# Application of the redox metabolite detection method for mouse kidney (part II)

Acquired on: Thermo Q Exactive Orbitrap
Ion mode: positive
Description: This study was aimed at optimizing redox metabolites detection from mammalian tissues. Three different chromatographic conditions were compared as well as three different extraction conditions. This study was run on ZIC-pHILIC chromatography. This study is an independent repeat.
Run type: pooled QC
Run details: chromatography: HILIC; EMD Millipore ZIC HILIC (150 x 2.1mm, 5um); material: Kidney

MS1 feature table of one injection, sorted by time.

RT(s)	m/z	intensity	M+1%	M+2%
245	512.416	3.9e4	-	-
247	213.098	2.0e5	-	-
247	496.938	1.5e5	-	-
247	294.100	1.2e5	-	-
247	197.128	7.2e4	-	-
247	253.093	6.1e4	-	-
247	197.154	5.4e4	-	-
247	160.120	4.3e4	-	-
248	210.043	4.4e5	-	-
248	260.160	2.5e5	-	-
248	670.987	1.6e5	-	-
248	630.049	1.1e5	-	-
248	264.107	1.0e5	-	-
248	124.059	5.9e4	-	-
250	852.889	2.6e5	39	34
250	234.133	1.5e5	-	-
250	398.977	1.4e5	-	-
250	273.144	1.1e5	-	-
250	346.222	7.8e4	-	-
250	435.301	7.4e4	-	-
250	824.769	7.3e4	-	-
250	347.101	7.1e4	-	-
250	218.121	6.7e4	-	-
250	526.431	5.6e4	-	-
250	595.957	5.6e4	-	-
250	823.757	5.2e4	-	-
250	205.086	5.0e4	-	-
250	252.997	4.4e4	-	-
250	199.108	4.2e4	-	-
251	88.021	2.1e5	-	-
251	343.113	1.1e5	-	-
251	380.241	9.7e4	-	-
251	290.207	7.5e4	-	-
251	160.097	6.3e4	-	-
251	233.174	4.5e4	-	-
253	268.092	2.7e5	-	-
253	276.180	2.5e5	-	-
253	262.176	1.9e5	-	-
253	372.078	1.3e5	-	-
253	474.009	1.2e5	-	-
253	251.077	1.0e5	-	-
253	245.113	6.0e4	-	-
253	340.102	5.1e4	-	-
254	878.816	1.4e5	-	-
254	369.149	1.3e5	-	-
254	172.060	1.2e5	-	-
254	415.211	6.9e4	-	-
254	351.010	5.6e4	-	-
254	177.091	5.3e4	-	-
254	291.172	5.2e4	-	-
254	152.082	4.6e4	-	-
255	318.202	7.8e4	-	-
255	293.207	6.4e4	-	-
255	431.384	6.2e4	-	-
257	456.917	1.6e5	-	-
257	265.175	1.4e5	-	-
257	186.076	9.4e4	-	-
257	240.036	4.4e4	-	-
258	202.107	1.8e5	-	-
258	240.071	8.3e4	-	-
258	200.184	7.8e4	-	-
258	145.985	7.5e4	-	-
258	312.228	7.3e4	-	-
258	155.154	6.5e4	-	-
258	366.141	5.1e4	-	-
258	442.939	4.7e4	-	-
258	168.123	4.6e4	-	-
258	127.075	4.1e4	-	-
260	440.943	4.6e5	-	-
260	171.076	3.5e5	-	-
260	242.099	2.4e5	-	-
260	193.143	9.6e4	-	-
260	184.097	8.5e4	-	-
260	166.097	7.2e4	-	-
260	213.160	6.9e4	-	-
260	248.113	6.4e4	-	-
260	327.078	5.1e4	-	-
260	233.174	4.3e4	-	-
260	864.800	4.2e4	-	-
260	417.238	4.1e4	-	-
260	229.086	4.0e4	-	-
260	284.149	3.8e4	-	-
260	127.087	3.5e4	-	-
261	492.454	5.3e4	-	-
261	157.097	4.8e4	-	-
261	546.464	4.4e4	-	-
261	178.035	3.6e4	-	-
263	258.109	5.8e4	-	-
263	259.201	5.6e4	-	-
263	240.170	4.3e4	-	-
264	130.050	1.7e5	-	-
264	441.947	8.9e4	-	-
264	335.015	8.5e4	-	-
264	381.187	5.3e4	-	-
264	193.002	3.5e4	-	-
267	212.164	5.3e4	-	-
267	142.123	4.6e4	-	-
269	271.092	1.2e5	-	-
269	168.011	1.1e5	-	-
269	177.105	1.1e5	-	-
269	879.820	8.4e4	-	-
269	932.860	6.5e4	-	-
269	358.233	6.3e4	-	-
269	438.060	5.9e4	-	-
269	360.212	5.8e4	-	-
269	362.208	5.6e4	-	-
269	319.020	4.8e4	-	-
269	403.305	4.4e4	-	-
270	339.264	4.4e5	-	-
270	904.832	2.2e5	-	-
270	143.081	2.1e5	-	-
270	928.832	9.1e4	-	-
270	246.144	6.3e4	-	-
270	858.898	5.7e4	-	-
270	185.165	5.7e4	-	-
270	376.060	5.4e4	-	-
270	656.582	5.2e4	-	-
270	119.035	5.0e4	-	-
270	796.737	4.7e4	-	-
270	421.322	4.6e4	-	-
270	215.102	4.5e4	-	-
270	277.049	4.4e4	-	-
270	907.850	4.2e4	-	-
270	360.977	3.6e4	-	-
272	157.170	3.6e5	-	-
272	137.059	2.1e5	-	-
272	297.181	8.1e4	-	-
272	250.038	7.5e4	-	-
272	209.059	6.5e4	-	-
272	224.185	5.5e4	-	-
272	215.139	4.6e4	-	-
272	720.590	4.3e4	-	-
272	620.167	4.1e4	-	-
272	75.093	3.9e4	-	-
272	360.310	3.8e4	-	-
272	268.190	3.8e4	-	-
273	116.107	6.6e4	-	-
273	159.157	3.6e4	-	-
275	203.102	1.5e5	-	-
275	244.190	6.7e4	-	-
275	210.134	3.5e4	-	-
276	260.149	2.7e5	-	-
276	382.034	2.6e5	19	-
276	217.082	2.1e5	-	-
276	930.848	1.5e5	70	-
276	905.836	1.1e5	71	-
276	173.092	8.0e4	-	-
276	804.944	7.7e4	-	-
276	852.799	6.5e4	-	-
276	178.986	6.0e4	-	-
276	464.144	3.7e4	-	-
278	408.971	1.7e5	-	-
278	206.048	1.1e5	-	-
278	424.945	6.9e4	-	-
278	480.234	5.6e4	-	-
278	468.390	4.5e4	-	-
278	684.613	4.4e4	-	-
278	628.551	4.3e4	-	-
278	546.464	4.3e4	-	-
278	138.091	4.3e4	-	-
278	174.076	4.3e4	-	-
278	199.071	4.2e4	-	-
279	233.174	5.2e4	-	-
279	286.212	5.1e4	-	-
279	230.175	4.8e4	-	-
279	139.042	4.3e4	-	-
279	253.179	4.2e4	-	-
281	273.253	1.4e5	-	-
281	182.030	1.2e5	-	-
281	245.149	6.6e4	-	-
281	250.111	6.1e4	-	-
281	880.827	4.3e4	-	-
281	520.340	3.9e4	-	-
281	257.077	3.6e4	-	-
282	146.117	1.9e5	-	-
282	285.155	1.2e5	-	-
282	457.221	1.2e5	-	-
282	218.134	5.9e4	-	-
282	446.121	5.6e4	-	-
282	156.065	5.1e4	-	-
282	430.953	4.1e4	-	-
282	256.263	3.4e4	-	-
284	115.063	7.8e4	-	-
284	146.081	7.5e4	-	-
284	434.145	5.1e4	-	-
284	250.188	4.6e4	-	-
285	169.170	5.1e4	-	-
285	180.102	4.3e4	-	-
287	301.049	4.6e5	14	-
287	166.072	3.9e5	-	-
287	125.071	2.6e5	-	-
287	242.222	1.6e5	-	-
287	312.167	6.8e4	-	-
287	306.300	6.1e4	-	-
287	298.347	4.7e4	-	-
287	287.222	4.6e4	-	-
287	156.029	4.3e4	-	-
287	312.362	3.6e4	-	-
288	415.098	2.0e5	-	-
288	227.125	1.4e5	-	-
288	438.093	1.1e5	-	-
288	437.080	7.7e4	-	-
288	339.141	5.4e4	-	-
288	336.023	4.3e4	-	-
289	158.081	5.9e4	-	-
289	294.206	4.4e4	-	-
291	226.082	3.6e5	12	-
291	206.066	9.3e4	-	-
291	166.078	8.3e4	-	-
291	179.064	4.9e4	-	-
291	186.185	3.8e4	-	-
292	129.105	3.7e5	-	-
292	685.013	1.5e5	-	-
292	255.145	1.1e5	-	-
292	371.032	1.0e5	-	-
292	338.034	8.0e4	-	-
292	129.066	6.4e4	-	-
292	245.222	6.3e4	-	-
292	332.279	5.2e4	-	-
292	311.022	4.1e4	-	-
292	74.060	3.8e4	-	-
292	324.217	3.8e4	-	-
294	407.269	3.3e5	-	-
294	241.154	3.0e5	-	-
294	208.100	1.6e5	-	-
294	308.117	1.3e5	35	-
294	250.051	1.0e5	-	-
294	131.049	7.9e4	-	-
294	103.054	6.2e4	-	-
294	305.014	6.2e4	-	-
294	600.520	6.1e4	-	-
294	210.050	5.7e4	-	-
294	901.804	4.4e4	-	-
294	112.050	4.4e4	-	-
294	297.144	4.0e4	-	-
295	298.114	2.3e5	-	-
295	318.191	1.7e5	-	-
295	267.058	1.3e5	-	-
295	149.060	1.2e5	-	-
295	181.053	1.0e5	-	-
295	205.097	1.0e5	-	-
295	340.268	9.1e4	-	-
295	221.059	8.3e4	-	-
295	301.139	5.2e4	-	-
295	127.075	5.2e4	-	-
295	167.083	4.3e4	-	-
295	185.165	4.2e4	-	-
295	154.086	3.5e4	-	-
297	249.101	1.7e5	-	-
297	175.110	1.3e5	-	-
297	241.999	1.2e5	-	-
297	272.149	6.0e4	-	-
297	109.101	4.7e4	-	-
297	127.112	4.5e4	-	-
297	686.016	4.5e4	-	-
297	417.238	4.2e4	-	-
298	201.087	1.9e5	-	-
298	246.110	7.2e4	-	-
298	168.093	4.8e4	-	-
298	226.159	4.5e4	-	-
298	114.055	4.4e4	-	-
298	288.195	3.9e4	-	-
300	229.154	3.5e5	-	-
300	160.060	1.5e5	-	-
300	330.059	6.1e4	-	-
300	237.105	5.9e4	-	-
300	236.113	5.4e4	-	-
300	493.408	5.3e4	-	-
300	224.185	4.2e4	-	-
300	265.179	3.9e4	-	-
301	302.125	3.5e5	20	-
301	276.180	2.5e5	-	-
301	289.040	1.8e5	-	-
301	338.087	1.5e5	-	-
301	250.104	8.1e4	-	-
303	139.098	1.5e5	-	-
303	289.175	1.3e5	-	-
303	138.055	6.9e4	-	-
303	166.107	5.9e4	-	-
303	212.149	5.6e4	-	-
303	120.089	5.3e4	-	-
303	234.149	5.0e4	-	-
303	229.216	4.9e4	-	-
304	193.101	9.1e4	-	-
306	360.201	3.6e5	-	-
306	130.086	2.7e5	-	-
306	338.341	6.8e4	-	-
306	165.113	5.1e4	-	-
306	125.096	5.0e4	-	-
306	316.212	4.5e4	-	-
307	223.034	7.1e4	-	-
307	155.118	6.8e4	-	-
307	149.064	5.6e4	-	-
307	332.279	4.9e4	-	-
309	166.097	7.0e4	-	-
309	404.142	5.9e4	-	-
309	123.117	5.6e4	-	-
310	137.003	2.4e5	-	-
310	429.133	1.9e5	-	-
310	255.091	1.8e5	-	-
310	137.036	1.4e5	-	-
310	130.122	1.2e5	-	-
310	137.035	1.2e5	-	-
310	252.159	1.1e5	-	-
310	252.123	5.6e4	-	-
310	182.112	5.6e4	-	-
310	319.020	5.4e4	-	-
310	303.191	5.3e4	-	-
310	664.462	4.9e4	-	-
310	211.169	4.8e4	-	-
310	336.105	4.7e4	-	-
310	194.154	4.4e4	-	-
312	240.109	4.2e5	12	-
312	201.052	4.0e5	-	-
312	169.122	7.9e4	-	-
312	462.925	7.4e4	-	-
312	98.984	6.8e4	-	-
312	278.269	6.7e4	-	-
312	424.363	5.1e4	-	-
312	169.170	5.1e4	-	-
312	297.144	4.4e4	-	-
313	362.086	4.4e5	14	-
313	183.101	2.0e5	-	-
313	164.037	1.3e5	-	-
313	247.129	1.3e5	-	-
313	115.123	1.1e5	-	-
313	231.097	9.4e4	-	-
313	361.205	7.1e4	-	-
313	336.311	6.1e4	-	-
313	127.016	5.0e4	-	-
313	142.086	4.8e4	-	-
313	163.112	4.1e4	-	-
315	119.035	2.1e5	-	-
315	399.250	1.9e5	-	-
315	171.138	1.7e5	-	-
315	143.154	1.7e5	-	-
315	210.135	1.5e5	-	-
315	186.149	1.2e5	-	-
315	239.994	9.1e4	-	-
315	364.136	8.4e4	-	-
315	465.377	8.2e4	-	-
315	358.980	7.0e4	-	-
315	238.180	6.9e4	-	-
315	403.305	6.4e4	-	-
315	105.954	6.3e4	-	-
315	196.133	6.3e4	-	-
315	303.071	6.3e4	-	-
315	226.097	6.2e4	-	-
315	112.051	5.6e4	-	-
315	288.195	4.7e4	-	-
315	223.063	4.6e4	-	-
315	284.149	4.6e4	-	-
315	173.136	3.7e4	-	-
316	436.342	3.1e5	29	-
316	448.291	1.3e5	-	-
316	408.273	1.1e5	-	-
316	438.379	1.0e5	-	-
316	322.295	9.9e4	-	-
316	146.027	9.4e4	-	-
316	417.040	9.1e4	-	-
316	282.221	7.6e4	-	-
316	139.123	7.1e4	-	-
316	576.981	7.0e4	-	-
316	175.999	6.1e4	-	-
316	202.992	5.7e4	-	-
316	253.118	5.6e4	-	-
316	280.104	5.6e4	-	-
316	145.170	5.1e4	-	-
316	355.116	4.9e4	-	-
316	298.346	4.9e4	-	-
316	224.185	4.4e4	-	-
316	388.393	4.3e4	-	-
316	201.160	4.2e4	-	-
316	339.027	3.7e4	-	-
316	685.203	3.7e4	-	-
316	150.027	3.5e4	-	-
318	311.040	3.4e5	13	-
318	137.088	1.8e5	-	-
318	160.025	1.3e5	-	-
318	180.110	7.6e4	-	-
318	169.097	7.2e4	-	-
318	196.984	6.9e4	-	-
318	90.091	5.8e4	-	-
318	320.206	5.6e4	-	-
318	287.221	5.4e4	-	-
318	129.091	4.0e4	-	-
319	181.010	1.9e5	-	-
319	137.029	1.2e5	-	-
319	173.165	8.0e4	-	-
319	182.095	7.4e4	-	-
319	236.150	5.7e4	-	-
319	245.222	5.7e4	-	-
319	250.188	5.2e4	-	-
319	403.026	4.9e4	-	-
319	173.153	4.8e4	-	-
319	253.179	4.1e4	-	-
319	152.071	4.1e4	-	-
319	312.362	3.7e4	-	-
321	196.060	1.1e5	-	-
321	228.097	8.9e4	-	-
